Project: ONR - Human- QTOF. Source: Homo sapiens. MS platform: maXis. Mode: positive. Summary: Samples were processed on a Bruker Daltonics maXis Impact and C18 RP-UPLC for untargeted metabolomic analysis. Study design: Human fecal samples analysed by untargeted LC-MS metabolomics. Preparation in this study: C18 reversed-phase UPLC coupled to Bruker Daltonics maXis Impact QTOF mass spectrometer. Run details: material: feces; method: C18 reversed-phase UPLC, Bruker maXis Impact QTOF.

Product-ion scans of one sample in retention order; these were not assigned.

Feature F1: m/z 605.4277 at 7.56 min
# FAINT (below 8%)
602.3771 / 249.1500 / 573.3430 / 125.0959 / 191.1060 / 319.1954 / 293.2163
# MODERATE (8-33%)
603.3863 / 603.3555
# INTENSE (above 33% of base peak)
605.4276

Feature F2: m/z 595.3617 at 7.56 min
# FAINT (below 8%)
133.0875 / 123.0422 / 317.2102 / 125.0956 / 320.2258
# MODERATE (8-33%)
593.3679 / 592.3613 / 319.2262 / 592.3868
# INTENSE (above 33% of base peak)
595.3600

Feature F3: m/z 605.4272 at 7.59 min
# FAINT (below 8%)
602.3756 / 125.0956 / 227.1310 / 335.1843 / 193.1239 / 147.1179 / 293.2166 / 291.1998
# MODERATE (8-33%)
603.3889
# INTENSE (above 33% of base peak)
605.4266

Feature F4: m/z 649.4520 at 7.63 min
# FAINT (below 8%)
646.3947 / 293.2143 / 153.0912 / 351.2144 / 335.2239 / 531.3691 / 351.1837 / 333.1694
# MODERATE (8-33%)
647.4143
# INTENSE (above 33% of base peak)
649.4540

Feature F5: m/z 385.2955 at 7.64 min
# FAINT (below 8%)
95.0877 / 357.2327 / 227.0613 / 121.1033 / 233.0741 / 383.2641 / 151.1476
# INTENSE (above 33% of base peak)
385.2954

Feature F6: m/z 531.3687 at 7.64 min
# FAINT (below 8%)
415.2874 / 529.8167 / 431.2753 / 137.0989
# INTENSE (above 33% of base peak)
531.3698 / 529.3556

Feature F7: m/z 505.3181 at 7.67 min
# FAINT (below 8%)
211.0969 / 415.1847 / 434.1987 / 451.2063 / 379.1677 / 397.1762
# MODERATE (8-33%)
317.2114 / 433.1977
# INTENSE (above 33% of base peak)
505.3178 / 503.3365

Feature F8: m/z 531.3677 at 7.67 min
# FAINT (below 8%)
415.2798 / 163.0748 / 249.1486 / 227.1304 / 529.8217 / 497.3253 / 431.2785 / 528.3349
# INTENSE (above 33% of base peak)
531.3702 / 529.3557

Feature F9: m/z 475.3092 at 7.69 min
# INTENSE (above 33% of base peak)
473.3486 / 475.3083

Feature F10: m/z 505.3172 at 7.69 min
# FAINT (below 8%)
415.1819 / 211.0956 / 416.1913 / 434.2011
# MODERATE (8-33%)
433.1977 / 317.2141 / 397.1758 / 502.3255
# INTENSE (above 33% of base peak)
505.3163 / 503.3385

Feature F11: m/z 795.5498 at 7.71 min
# FAINT (below 8%)
793.4714 / 792.4762 / 277.2186 / 791.4975 / 151.1175 / 125.0973 / 155.1093 / 293.2136 / 275.1996
# INTENSE (above 33% of base peak)
795.5496

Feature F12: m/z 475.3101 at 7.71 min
# MODERATE (8-33%)
473.2971
# INTENSE (above 33% of base peak)
475.3092 / 473.3474

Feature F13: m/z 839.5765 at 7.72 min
# FAINT (below 8%)
837.5118 / 837.4727 / 836.5072 / 125.0960 / 835.5059 / 227.1295 / 135.0822 / 277.2157 / 133.0862
# INTENSE (above 33% of base peak)
839.5771

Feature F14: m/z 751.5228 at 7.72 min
# FAINT (below 8%)
749.4474 / 748.4675 / 227.1306 / 171.1023 / 561.3386
# INTENSE (above 33% of base peak)
751.5229

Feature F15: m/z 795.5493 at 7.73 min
# FAINT (below 8%)
793.4703 / 792.4632 / 385.1823
# INTENSE (above 33% of base peak)
795.5493

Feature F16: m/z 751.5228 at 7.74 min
# FAINT (below 8%)
749.4490 / 748.4521 / 227.1305
# INTENSE (above 33% of base peak)
751.5229

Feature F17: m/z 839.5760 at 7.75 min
# FAINT (below 8%)
837.5002 / 836.5062 / 171.1038 / 207.1029 / 385.1779
# INTENSE (above 33% of base peak)
839.5745

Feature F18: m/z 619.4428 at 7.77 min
# FAINT (below 8%)
477.9938 / 558.0207 / 455.9917 / 393.9734 / 475.9968 / 617.4022 / 617.3796 / 331.9559
# MODERATE (8-33%)
540.0095
# INTENSE (above 33% of base peak)
619.4431

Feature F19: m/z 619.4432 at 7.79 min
# FAINT (below 8%)
477.9942 / 558.0205 / 393.9751 / 475.9966 / 455.9898 / 415.9752 / 617.3724 / 617.4045
# MODERATE (8-33%)
540.0092
# INTENSE (above 33% of base peak)
619.4432

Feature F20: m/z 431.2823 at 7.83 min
# MODERATE (8-33%)
311.2982
# INTENSE (above 33% of base peak)
429.3211 / 431.2812

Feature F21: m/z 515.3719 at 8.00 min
# FAINT (below 8%)
512.3371 / 95.0862 / 121.1011 / 195.1005 / 233.1518 / 189.1237 / 231.1381 / 495.3754
# INTENSE (above 33% of base peak)
515.3737 / 513.3593

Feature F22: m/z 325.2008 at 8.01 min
# FAINT (below 8%)
186.2221 / 95.0866 / 98.9749 / 147.1157 / 116.9870 / 119.0876 / 179.1025 / 323.1795
# MODERATE (8-33%)
269.1403
# INTENSE (above 33% of base peak)
325.2007

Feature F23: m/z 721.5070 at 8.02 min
# FAINT (below 8%)
445.2348 / 223.1342 / 421.2492 / 227.1343 / 187.1492 / 419.2463 / 333.1995
# MODERATE (8-33%)
719.4461 / 718.4623
# INTENSE (above 33% of base peak)
721.5107

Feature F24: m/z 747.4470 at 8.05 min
# FAINT (below 8%)
447.2444
# MODERATE (8-33%)
446.2390 / 745.4454 / 747.4476 / 389.1701
# INTENSE (above 33% of base peak)
445.2351

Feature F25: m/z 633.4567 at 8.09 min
# FAINT (below 8%)
630.4078 / 317.1761 / 335.1846 / 630.3623 / 193.1230 / 318.1820 / 515.3743 / 107.0845
# MODERATE (8-33%)
631.4161
# INTENSE (above 33% of base peak)
633.4590

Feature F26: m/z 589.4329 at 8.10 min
# FAINT (below 8%)
586.3829 / 586.3427 / 261.1528 / 558.0251 / 333.2064 / 335.2231 / 293.1742 / 275.2011
# MODERATE (8-33%)
587.3851
# INTENSE (above 33% of base peak)
589.4313

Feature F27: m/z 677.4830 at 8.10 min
# FAINT (below 8%)
674.4370 / 365.1973 / 561.3464 / 559.3334 / 191.1050 / 291.1943 / 151.1130 / 171.1015
# MODERATE (8-33%)
675.4327
# INTENSE (above 33% of base peak)
677.4827

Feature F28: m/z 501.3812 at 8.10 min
# FAINT (below 8%)
499.3068 / 498.3632 / 79.0551 / 498.3242 / 233.1151 / 109.1013 / 387.2606 / 285.1858
# MODERATE (8-33%)
499.3743
# INTENSE (above 33% of base peak)
501.3799

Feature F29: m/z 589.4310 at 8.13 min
# FAINT (below 8%)
586.3864 / 587.5520 / 559.3305 / 586.3327 / 247.1697 / 227.1277 / 277.1773 / 558.0178
# MODERATE (8-33%)
587.3910
# INTENSE (above 33% of base peak)
589.4308

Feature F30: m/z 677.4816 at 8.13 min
# FAINT (below 8%)
561.3469 / 419.2449 / 151.1150 / 531.3700 / 533.3327 / 559.3240 / 165.0913
# MODERATE (8-33%)
675.4459 / 674.4369
# INTENSE (above 33% of base peak)
677.4842

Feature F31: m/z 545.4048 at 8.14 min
# FAINT (below 8%)
227.1291 / 447.2751 / 429.2675 / 361.2341 / 329.2090 / 435.2771 / 125.0952 / 433.2644
# MODERATE (8-33%)
543.3342
# INTENSE (above 33% of base peak)
545.4054

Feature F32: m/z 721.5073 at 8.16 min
# FAINT (below 8%)
291.1960 / 133.1023 / 535.3364 / 227.1348 / 107.0886 / 179.1094
# MODERATE (8-33%)
718.4538 / 718.4258
# INTENSE (above 33% of base peak)
721.5087 / 719.4515

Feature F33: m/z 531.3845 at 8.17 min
# FAINT (below 8%)
189.1651 / 528.3411 / 511.3465 / 261.1500 / 235.1347 / 451.3159 / 469.3415 / 387.2572
# MODERATE (8-33%)
529.3517
# INTENSE (above 33% of base peak)
531.3852

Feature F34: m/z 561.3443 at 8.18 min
# MODERATE (8-33%)
277.1800 / 333.2067 / 447.2733 / 558.3489 / 191.1075 / 249.1458
# INTENSE (above 33% of base peak)
561.3489 / 559.3649 / 559.3318 / 193.1217

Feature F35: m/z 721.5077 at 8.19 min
# FAINT (below 8%)
227.1298 / 703.4461 / 603.3781 / 149.0982 / 577.3485 / 267.1185 / 251.1258
# MODERATE (8-33%)
718.4637
# INTENSE (above 33% of base peak)
721.5118 / 719.4504

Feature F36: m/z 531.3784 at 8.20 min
# FAINT (below 8%)
261.1477 / 189.1650 / 451.3215 / 387.2547 / 413.2733 / 297.1869 / 389.2690 / 528.3374
# INTENSE (above 33% of base peak)
531.3754 / 529.3516

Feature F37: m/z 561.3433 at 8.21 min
# MODERATE (8-33%)
191.1060 / 123.0419 / 177.0896 / 193.1229 / 319.2257 / 163.1121 / 249.1510 / 503.2993
# INTENSE (above 33% of base peak)
559.3613 / 277.1785

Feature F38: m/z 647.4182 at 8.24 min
# FAINT (below 8%)
125.0978 / 531.3656 / 361.2356 / 155.1109 / 171.1017
# MODERATE (8-33%)
644.4150 / 529.3557 / 335.2141 / 335.1845
# INTENSE (above 33% of base peak)
645.4055

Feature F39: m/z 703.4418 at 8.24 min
# MODERATE (8-33%)
545.3525 / 227.1307 / 547.3679 / 353.2331 / 153.0923 / 293.2120 / 547.3235
# INTENSE (above 33% of base peak)
703.4485 / 701.4318 / 700.4458

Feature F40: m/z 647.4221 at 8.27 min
# FAINT (below 8%)
377.1914 / 530.3613 / 351.2142 / 505.3175
# MODERATE (8-33%)
644.4290 / 529.3563 / 489.3157
# INTENSE (above 33% of base peak)
647.4194 / 645.4057 / 645.4356

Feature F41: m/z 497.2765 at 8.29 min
# MODERATE (8-33%)
494.3528 / 107.0860 / 494.3170 / 147.1177 / 121.1018 / 495.2825 / 119.0874 / 441.2156
# INTENSE (above 33% of base peak)
497.2763 / 495.3567

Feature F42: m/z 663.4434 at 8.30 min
# FAINT (below 8%)
305.1732 / 337.2072 / 127.0785 / 317.1759 / 151.1126
# MODERATE (8-33%)
660.4174 / 545.3445 / 547.3602
# INTENSE (above 33% of base peak)
661.4329 / 663.4438

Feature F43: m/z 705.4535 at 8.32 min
# MODERATE (8-33%)
702.4574 / 545.3454 / 135.1144 / 279.1574 / 123.0415 / 191.1030 / 227.1320 / 703.3153
# INTENSE (above 33% of base peak)
703.4446 / 705.4564

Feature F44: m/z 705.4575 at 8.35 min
# MODERATE (8-33%)
702.4482 / 547.3611 / 545.3627 / 515.3339 / 125.0988 / 227.1284 / 421.2447 / 223.0958 / 531.2698
# INTENSE (above 33% of base peak)
703.4504

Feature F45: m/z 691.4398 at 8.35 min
# FAINT (below 8%)
123.0793 / 143.1073 / 335.2206 / 163.1108
# MODERATE (8-33%)
688.4539 / 227.1290 / 531.3668 / 377.2301 / 189.1121
# INTENSE (above 33% of base peak)
689.4562

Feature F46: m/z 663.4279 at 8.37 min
# MODERATE (8-33%)
660.4116 / 660.4490 / 545.3517 / 547.3577 / 317.1743 / 136.0616 / 165.0915 / 171.1051
# INTENSE (above 33% of base peak)
661.4321 / 663.4330

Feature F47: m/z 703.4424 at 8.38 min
# MODERATE (8-33%)
700.4421 / 545.3431 / 547.3544 / 189.1155 / 227.1295 / 531.3727 / 505.3094 / 563.3178
# INTENSE (above 33% of base peak)
703.4486 / 701.4454

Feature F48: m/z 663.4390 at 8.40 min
# MODERATE (8-33%)
547.3644 / 305.1750 / 545.3553 / 277.1813 / 249.1509 / 317.1710 / 519.3300
# INTENSE (above 33% of base peak)
661.4332 / 663.4313 / 660.4224

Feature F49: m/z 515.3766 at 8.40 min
# FAINT (below 8%)
397.2713 / 455.3145 / 401.2675 / 147.1198 / 195.0998 / 512.3265 / 319.2313 / 389.2384
# INTENSE (above 33% of base peak)
515.3804 / 513.3560

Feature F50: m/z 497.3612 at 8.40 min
# FAINT (below 8%)
125.0989
# MODERATE (8-33%)
495.3401 / 494.3573 / 135.0803 / 495.2845 / 195.1028 / 109.1020 / 137.1332 / 495.2568
# INTENSE (above 33% of base peak)
497.3625

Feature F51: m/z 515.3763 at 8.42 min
# FAINT (below 8%)
397.2778 / 163.0744 / 195.0983 / 347.2219 / 249.1449 / 319.2245
# INTENSE (above 33% of base peak)
515.3781 / 513.3558

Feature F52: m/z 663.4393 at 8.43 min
# MODERATE (8-33%)
660.4224 / 660.4496 / 317.1736 / 547.3635 / 305.1729 / 311.3039 / 211.0954 / 347.2214
# INTENSE (above 33% of base peak)
661.4340 / 663.4323

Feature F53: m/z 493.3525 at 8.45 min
# FAINT (below 8%)
249.1517 / 149.1339 / 145.1009 / 490.3236 / 125.1011
# MODERATE (8-33%)
491.2985 / 159.1183 / 133.1042
# INTENSE (above 33% of base peak)
493.3503 / 491.3379

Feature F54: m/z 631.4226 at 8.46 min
# MODERATE (8-33%)
333.1677 / 628.4117 / 335.1795 / 423.3241 / 317.1721 / 125.0970 / 515.3241
# INTENSE (above 33% of base peak)
631.4233 / 629.4049 / 629.4413

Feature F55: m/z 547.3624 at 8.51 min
# FAINT (below 8%)
401.2292 / 544.3693 / 417.2686
# INTENSE (above 33% of base peak)
545.4037 / 547.3616 / 545.3453

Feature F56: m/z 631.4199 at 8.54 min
# FAINT (below 8%)
317.2078 / 353.2335 / 629.3166 / 628.4384 / 95.0864 / 317.1779 / 515.3405
# MODERATE (8-33%)
333.1702
# INTENSE (above 33% of base peak)
631.4187 / 629.4044

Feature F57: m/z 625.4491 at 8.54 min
# FAINT (below 8%)
477.9936
# MODERATE (8-33%)
623.0337 / 540.0084
# INTENSE (above 33% of base peak)
622.0315

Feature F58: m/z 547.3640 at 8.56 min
# FAINT (below 8%)
435.2764 / 544.3293 / 191.1042 / 447.2708 / 193.1245 / 321.2413
# MODERATE (8-33%)
249.1479
# INTENSE (above 33% of base peak)
545.4012 / 547.3629 / 545.3485

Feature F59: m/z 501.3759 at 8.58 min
# FAINT (below 8%)
161.0957 / 247.1161 / 483.3478 / 123.0819 / 81.0707 / 181.0843
# MODERATE (8-33%)
498.3653 / 499.3043
# INTENSE (above 33% of base peak)
501.3777 / 499.3781

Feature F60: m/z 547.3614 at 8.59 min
# FAINT (below 8%)
277.1794 / 447.2638 / 544.3646 / 193.1203 / 405.2703
# MODERATE (8-33%)
249.1434 / 401.2332
# INTENSE (above 33% of base peak)
547.3630 / 545.4019 / 545.3532

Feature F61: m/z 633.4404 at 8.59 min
# FAINT (below 8%)
317.1739 / 335.2161 / 517.3469 / 179.1073 / 333.2099
# MODERATE (8-33%)
630.4047 / 333.1692 / 125.0960
# INTENSE (above 33% of base peak)
633.4464 / 631.4241

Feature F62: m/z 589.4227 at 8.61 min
# FAINT (below 8%)
558.0154 / 411.3629 / 291.1549 / 333.2075 / 318.1727
# MODERATE (8-33%)
586.3825
# INTENSE (above 33% of base peak)
589.4272 / 587.5497 / 587.3921 / 317.1744

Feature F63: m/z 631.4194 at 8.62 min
# FAINT (below 8%)
145.1039 / 517.3534
# MODERATE (8-33%)
628.3974 / 333.1705 / 513.3629 / 318.1826 / 317.1722 / 335.2194
# INTENSE (above 33% of base peak)
631.4254 / 629.4055

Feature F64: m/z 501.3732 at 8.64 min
# FAINT (below 8%)
441.3398 / 498.2803 / 158.9714 / 197.1170 / 256.2625
# MODERATE (8-33%)
499.3730 / 498.3695
# INTENSE (above 33% of base peak)
501.3745

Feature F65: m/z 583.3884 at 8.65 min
# FAINT (below 8%)
275.1682 / 125.0960 / 317.1778 / 558.0248 / 263.1620 / 255.2279
# MODERATE (8-33%)
581.3729 / 581.4235 / 580.3649
# INTENSE (above 33% of base peak)
583.3905

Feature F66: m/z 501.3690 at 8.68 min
# FAINT (below 8%)
227.1316 / 125.0952 / 91.0524 / 139.1103 / 251.1608
# MODERATE (8-33%)
498.3630 / 135.1195 / 293.2165
# INTENSE (above 33% of base peak)
501.3751 / 499.3761

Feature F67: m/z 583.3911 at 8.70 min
# FAINT (below 8%)
89.0624 / 109.0645 / 139.0723 / 195.0988 / 580.3929 / 317.1764 / 107.0863
# MODERATE (8-33%)
581.3732 / 558.0156
# INTENSE (above 33% of base peak)
583.3922

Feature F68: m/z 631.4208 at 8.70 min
# MODERATE (8-33%)
333.1712 / 628.4261 / 107.0867 / 161.1335 / 515.3668 / 513.3596 / 629.5258 / 335.2233
# INTENSE (above 33% of base peak)
631.4188 / 629.4023

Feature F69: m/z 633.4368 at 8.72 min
# FAINT (below 8%)
140.0686 / 335.2179 / 505.3122 / 518.3605 / 209.0821
# MODERATE (8-33%)
630.4355 / 333.1665 / 317.1733
# INTENSE (above 33% of base peak)
631.4235 / 633.4341

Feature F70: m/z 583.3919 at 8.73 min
# FAINT (below 8%)
393.3588 / 159.1193 / 559.0248
# MODERATE (8-33%)
581.3764 / 581.4155 / 317.1740 / 580.3813 / 558.6817 / 558.0200
# INTENSE (above 33% of base peak)
583.3945

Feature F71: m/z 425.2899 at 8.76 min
# FAINT (below 8%)
133.1027 / 95.0875
# MODERATE (8-33%)
121.1011 / 185.1359
# INTENSE (above 33% of base peak)
425.2877

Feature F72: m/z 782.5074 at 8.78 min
# FAINT (below 8%)
307.2123 / 333.2067
# MODERATE (8-33%)
779.5154 / 780.4919
# INTENSE (above 33% of base peak)
782.5037

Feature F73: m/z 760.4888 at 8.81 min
# FAINT (below 8%)
758.5007 / 758.4346 / 193.0845 / 447.2740 / 165.0919 / 701.4532 / 210.1304 / 175.1130
# MODERATE (8-33%)
757.4945
# INTENSE (above 33% of base peak)
760.4888

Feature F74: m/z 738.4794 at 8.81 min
# FAINT (below 8%)
736.4825 / 227.1305 / 89.0604 / 307.1533 / 705.4346 / 736.4202 / 675.3943 / 179.1061
# MODERATE (8-33%)
735.4758
# INTENSE (above 33% of base peak)
738.4747

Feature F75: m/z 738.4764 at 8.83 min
# FAINT (below 8%)
736.5098 / 133.0870 / 736.4594 / 681.4366 / 140.0717 / 99.0813 / 144.0795 / 147.1169
# MODERATE (8-33%)
735.4907
# INTENSE (above 33% of base peak)
738.4741

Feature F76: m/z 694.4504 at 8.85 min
# FAINT (below 8%)
691.4423 / 692.4935 / 89.0598 / 311.2950 / 177.1125 / 133.0873 / 575.3497 / 163.1134 / 193.1243
# INTENSE (above 33% of base peak)
694.4496

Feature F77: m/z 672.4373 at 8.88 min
# FAINT (below 8%)
669.4422 / 670.4402 / 277.2168 / 534.2125 / 401.2329 / 669.3877 / 361.2400 / 513.3588 / 111.0432
# INTENSE (above 33% of base peak)
672.4360

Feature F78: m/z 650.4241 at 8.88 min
# FAINT (below 8%)
647.4408 / 648.4237 / 133.0859 / 347.2249 / 144.0774 / 177.1139 / 531.3748 / 532.3558 / 375.2152
# INTENSE (above 33% of base peak)
650.4228

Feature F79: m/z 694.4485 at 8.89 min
# FAINT (below 8%)
217.1219 / 133.1019 / 137.0971 / 171.1020 / 151.1140 / 237.1064
# MODERATE (8-33%)
691.4886 / 691.4422 / 692.4891
# INTENSE (above 33% of base peak)
694.4478

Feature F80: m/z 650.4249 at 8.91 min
# FAINT (below 8%)
648.4722 / 648.4091 / 133.0844 / 89.0607 / 445.3260 / 144.0780 / 531.3488 / 166.0913
# MODERATE (8-33%)
647.4615
# INTENSE (above 33% of base peak)
650.4232

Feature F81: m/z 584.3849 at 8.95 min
# FAINT (below 8%)
581.3489 / 261.1479 / 317.1754 / 283.2672 / 582.3701 / 125.0961 / 582.4241 / 121.0654 / 151.0786
# INTENSE (above 33% of base peak)
584.3835

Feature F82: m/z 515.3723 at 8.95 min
# FAINT (below 8%)
191.1800 / 204.1452 / 185.1329 / 203.1473 / 257.2473 / 435.3325 / 147.1137 / 203.1804
# INTENSE (above 33% of base peak)
515.3719 / 513.3565

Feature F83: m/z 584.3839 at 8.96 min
# FAINT (below 8%)
581.4163 / 317.1704 / 223.0942 / 261.1446 / 395.2885 / 89.0594 / 558.0198 / 582.3737 / 133.0858
# INTENSE (above 33% of base peak)
584.3832

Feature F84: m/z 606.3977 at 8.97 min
# FAINT (below 8%)
604.4430 / 604.4033 / 200.9521 / 283.2673 / 535.3450 / 89.0585 / 166.0924 / 359.2119
# MODERATE (8-33%)
603.4340
# INTENSE (above 33% of base peak)
606.3973

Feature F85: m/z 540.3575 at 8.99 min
# FAINT (below 8%)
537.3413 / 538.3470 / 144.0774 / 89.0596 / 133.0875 / 177.1132 / 538.5994 / 123.0806 / 209.1183
# INTENSE (above 33% of base peak)
540.3571

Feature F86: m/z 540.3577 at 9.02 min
# FAINT (below 8%)
355.0775 / 299.0610 / 537.3466 / 285.0099 / 266.9990 / 124.0830 / 73.0466 / 256.2647 / 225.0466
# INTENSE (above 33% of base peak)
540.3575

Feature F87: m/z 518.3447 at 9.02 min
# FAINT (below 8%)
516.3870 / 516.3350 / 123.0424 / 177.1133 / 133.1027 / 163.0741 / 305.2204 / 327.2586
# MODERATE (8-33%)
515.3896
# INTENSE (above 33% of base peak)
518.3440

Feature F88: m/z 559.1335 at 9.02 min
# FAINT (below 8%)
357.0704 / 283.0533 / 137.0623 / 195.0994
# MODERATE (8-33%)
557.3864 / 261.1461 / 177.1122 / 133.0862 / 557.3421
# INTENSE (above 33% of base peak)
559.1336

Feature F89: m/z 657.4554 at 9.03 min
# FAINT (below 8%)
305.1806 / 317.1731 / 347.2260 / 319.1927 / 249.1081 / 363.2196
# MODERATE (8-33%)
655.4246 / 654.4492
# INTENSE (above 33% of base peak)
657.4571

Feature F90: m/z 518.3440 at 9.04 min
# FAINT (below 8%)
516.3683 / 209.0793 / 459.3507 / 109.0991 / 123.0399 / 131.0864 / 317.1707 / 89.0612
# MODERATE (8-33%)
515.3797
# INTENSE (above 33% of base peak)
518.3417

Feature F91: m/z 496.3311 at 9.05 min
# FAINT (below 8%)
494.5728 / 494.3512 / 133.0864 / 109.1007 / 149.0977 / 493.3468 / 95.0842 / 123.0412 / 377.2325
# INTENSE (above 33% of base peak)
496.3300

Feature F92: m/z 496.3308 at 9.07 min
# FAINT (below 8%)
493.3499 / 494.3528 / 313.2753 / 123.0461 / 135.0782 / 421.2490 / 135.1160 / 195.1038
# MODERATE (8-33%)
494.5708
# INTENSE (above 33% of base peak)
496.3304

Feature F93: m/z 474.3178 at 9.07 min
# FAINT (below 8%)
109.1010 / 261.1902 / 105.0693
# MODERATE (8-33%)
471.3676 / 471.3087 / 472.3701 / 147.1164
# INTENSE (above 33% of base peak)
474.3173

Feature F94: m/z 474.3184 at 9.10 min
# FAINT (below 8%)
251.0448
# MODERATE (8-33%)
471.3618
# INTENSE (above 33% of base peak)
474.3169

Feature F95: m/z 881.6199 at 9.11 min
# FAINT (below 8%)
879.5554 / 421.3042 / 878.5539 / 545.3511
# INTENSE (above 33% of base peak)
881.6179

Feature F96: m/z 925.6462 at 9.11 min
# FAINT (below 8%)
923.5894 / 923.5517 / 922.0190 / 523.3732 / 545.3450 / 922.5993
# INTENSE (above 33% of base peak)
925.6429

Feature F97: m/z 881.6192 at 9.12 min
# FAINT (below 8%)
879.5603 / 877.6094 / 293.1805 / 401.2328 / 878.5431
# INTENSE (above 33% of base peak)
881.6198

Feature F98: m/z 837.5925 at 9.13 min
# FAINT (below 8%)
835.5411 / 834.5573 / 521.3522 / 123.0421 / 545.3421 / 137.0979 / 184.0715 / 835.4676 / 197.0786
# INTENSE (above 33% of base peak)
837.5897

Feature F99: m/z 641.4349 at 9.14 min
# FAINT (below 8%)
137.0077 / 523.3610 / 638.4372
# MODERATE (8-33%)
311.2968 / 283.2626 / 639.4284 / 227.1312 / 638.6085 / 545.3452
# INTENSE (above 33% of base peak)
641.4349

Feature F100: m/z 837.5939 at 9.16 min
# FAINT (below 8%)
835.5640 / 835.5234 / 834.5197
# INTENSE (above 33% of base peak)
837.5934

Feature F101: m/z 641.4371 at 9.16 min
# FAINT (below 8%)
523.3618 / 639.6088 / 345.2093 / 151.1123 / 173.1339
# MODERATE (8-33%)
639.4290 / 638.4348 / 283.2626 / 311.2932
# INTENSE (above 33% of base peak)
641.4363

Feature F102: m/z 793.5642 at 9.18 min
# FAINT (below 8%)
790.5521 / 790.5059 / 149.0964 / 184.0760 / 635.5584 / 107.0842
# MODERATE (8-33%)
791.5210
# INTENSE (above 33% of base peak)
793.5664

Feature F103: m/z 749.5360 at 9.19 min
# FAINT (below 8%)
746.4740 / 319.1888 / 289.1779 / 223.0940 / 449.3179 / 335.1879
# MODERATE (8-33%)
747.4937
# INTENSE (above 33% of base peak)
749.5409

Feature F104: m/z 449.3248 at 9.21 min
# FAINT (below 8%)
184.8906
# MODERATE (8-33%)
447.3045
# INTENSE (above 33% of base peak)
449.3251

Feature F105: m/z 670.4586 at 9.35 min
# FAINT (below 8%)
283.2621 / 667.4458 / 312.2986 / 97.1009 / 475.3229 / 425.3383 / 195.1004 / 107.0835
# MODERATE (8-33%)
311.2950
# INTENSE (above 33% of base peak)
670.4547

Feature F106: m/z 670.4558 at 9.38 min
# FAINT (below 8%)
667.4422 / 311.2979 / 283.2666 / 312.2968 / 667.6396 / 668.4086 / 425.3429 / 197.0816 / 209.1122
# INTENSE (above 33% of base peak)
670.4560

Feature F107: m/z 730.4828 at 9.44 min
# FAINT (below 8%)
727.4556 / 728.4566 / 728.5207 / 461.2504 / 313.2567
# INTENSE (above 33% of base peak)
730.4742

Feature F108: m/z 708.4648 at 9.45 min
# FAINT (below 8%)
123.0390 / 197.0799
# MODERATE (8-33%)
705.4703 / 706.4588
# INTENSE (above 33% of base peak)
708.4640

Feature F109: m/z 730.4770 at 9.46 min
# FAINT (below 8%)
727.4998 / 429.2611 / 728.4691 / 123.0427 / 249.1116 / 431.2821 / 149.1005 / 207.1050 / 151.1158
# INTENSE (above 33% of base peak)
730.4773

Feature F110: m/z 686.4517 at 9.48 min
# FAINT (below 8%)
683.4434 / 683.4911 / 684.4435 / 133.0877 / 684.4863 / 347.2155 / 267.1276 / 184.8880 / 433.2410
# INTENSE (above 33% of base peak)
686.4496

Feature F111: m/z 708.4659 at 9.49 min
# FAINT (below 8%)
387.2513
# MODERATE (8-33%)
706.4734 / 705.4656
# INTENSE (above 33% of base peak)
708.4625

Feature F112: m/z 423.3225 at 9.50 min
# FAINT (below 8%)
146.9830 / 321.1436 / 282.2818 / 235.1294 / 90.9783
# MODERATE (8-33%)
184.8897 / 421.2007
# INTENSE (above 33% of base peak)
423.3259

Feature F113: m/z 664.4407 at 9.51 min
# FAINT (below 8%)
311.2949 / 662.4753 / 335.2211 / 312.2992 / 347.2174 / 89.0575 / 495.2678 / 133.0879
# MODERATE (8-33%)
661.4622
# INTENSE (above 33% of base peak)
664.4379

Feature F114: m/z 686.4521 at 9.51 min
# FAINT (below 8%)
387.2505 / 683.4412 / 389.2393 / 683.5351 / 157.1225 / 513.3216 / 684.4808
# INTENSE (above 33% of base peak)
686.4512

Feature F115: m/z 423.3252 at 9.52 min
# FAINT (below 8%)
177.0925 / 80.9485 / 321.1450
# MODERATE (8-33%)
184.8892 / 421.2314
# INTENSE (above 33% of base peak)
423.3245

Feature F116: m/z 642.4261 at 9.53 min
# FAINT (below 8%)
283.2647 / 317.1723 / 347.2226 / 639.6105 / 137.0086 / 311.2929 / 312.2966 / 639.4095 / 119.0870
# INTENSE (above 33% of base peak)
642.4248

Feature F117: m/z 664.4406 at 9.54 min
# FAINT (below 8%)
662.4676 / 312.2966 / 353.2263 / 195.1000 / 284.8155 / 125.0964
# MODERATE (8-33%)
661.4670 / 311.2967
# INTENSE (above 33% of base peak)
664.4393

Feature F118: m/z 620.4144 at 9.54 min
# MODERATE (8-33%)
558.0170 / 475.9968 / 455.9880 / 393.9705 / 415.9739 / 413.9794 / 541.0089
# INTENSE (above 33% of base peak)
540.0078 / 620.4115 / 477.9908
